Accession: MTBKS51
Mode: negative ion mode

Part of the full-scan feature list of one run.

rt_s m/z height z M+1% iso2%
999 901.667 4.1e1 - - -
999 805.624 6.4e1 - - -
1001 683.508 4.7e1 - - -
1003 199.852 7.2e1 - - -
1008 806.627 4.5e1 - - -
1010 117.925 5.5e1 - - -
1010 465.341 6.5e1 1 33 -
1011 199.850 6.8e1 - - -
1011 683.497 4.2e1 - - -
1011 697.512 5.0e1 1 49 -
1015 437.342 5.1e2 1 31 6
1017 199.853 5.3e1 - - -
1018 144.923 4.1e1 - - -
1018 655.371 4.7e1 - - -
1019 791.489 5.4e3 1 42 11
1019 719.435 9.5e2 1 42 12
1019 685.379 4.0e2 1 42 -
1019 745.486 3.4e2 1 39 -
1019 781.462 3.4e2 1 51 52
1019 112.985 1.5e2 - - -
1019 808.484 8.0e1 1 68 -
1019 1539.009 4.8e1 - - -
1019 277.218 4.6e1 - - -
1019 679.404 7.1e2 1 42 -
1019 781.468 3.4e2 1 52 53
1019 639.377 1.7e2 1 37 -
1019 613.327 7.7e1 - - -
1019 845.423 5.5e1 - - -
1019 513.311 5.4e1 - - -
1019 737.355 5.4e1 - - -
1019 715.388 4.5e1 - - -
1020 653.349 5.6e1 - - -
1021 117.925 6.5e1 - - -
1022 495.348 1.0e2 - - -
1022 572.432 4.5e1 - - -
1023 465.331 1.9e3 1 36 9
1023 113.927 5.3e1 - - -
1023 100.931 2.5e2 - - -
1023 981.580 2.0e2 1 69 26
1023 136.892 1.2e2 - - -
1024 200.859 1.4e2 - - -
1024 909.515 6.4e1 - - -
1024 971.554 4.7e1 - - -
1024 199.852 1.0e2 - - -
1024 234.821 5.6e1 - - -
1025 479.317 2.6e2 1 24 -
1025 144.923 6.2e1 - - -
1025 218.824 5.0e1 - - -
1025 697.520 6.7e1 1 59 -
1025 144.926 5.9e1 - - -
1026 699.500 4.3e1 - - -
1026 909.529 5.3e1 - - -
1029 218.827 5.0e1 - - -
1029 481.332 3.5e2 1 39 11
1029 144.921 6.0e1 - - -
1031 451.353 6.1e2 1 36 -
1033 101.933 5.2e1 - - -
1035 144.925 5.4e1 - - -
1035 134.893 2.6e2 - - -
1035 669.524 2.5e2 1 51 -
1035 200.859 1.0e2 - - -
1035 805.623 8.4e1 - - -
1035 480.353 4.7e1 - - -
1038 144.922 4.8e1 1 19 -
1039 234.822 5.7e1 - - -
1040 806.628 5.7e1 - - -
1040 699.495 4.5e1 - - -
1041 405.270 1.5e2 - - -
1041 135.896 4.3e1 - - -
1042 699.504 5.1e1 - - -
1042 144.924 5.7e1 - - -
1043 697.522 7.8e1 - - -
1043 683.510 4.1e1 - - -
1043 234.820 6.5e1 - - -
1045 200.858 1.0e2 - - -
1045 467.318 6.7e1 - - -
1046 793.510 1.1e2 1 55 -
1046 467.326 6.6e1 - - -
1046 451.336 5.6e1 - - -
1049 819.524 1.1e3 1 49 17
1049 707.437 2.0e2 1 44 -
1049 809.500 1.6e2 - - -
1049 713.421 1.1e2 - - -
1049 811.497 7.7e1 1 39 -
1049 747.470 2.4e2 1 53 -
1049 773.531 6.3e1 - - -
1049 714.415 5.7e1 - - -
1050 481.329 4.2e1 - - -
1051 805.619 9.2e1 - - -
1052 465.359 1.2e2 - - -
1052 199.851 7.2e1 - - -
1055 669.489 1.6e2 1 52 -
1056 123.904 7.0e1 - - -
1056 125.900 5.5e1 - - -
1056 223.802 5.4e1 - - -
1056 221.802 4.1e1 - - -
1056 214.836 5.8e1 - - -
1056 134.862 5.1e1 - - -
1056 212.835 4.9e1 - - -
1057 114.936 6.6e1 - - -
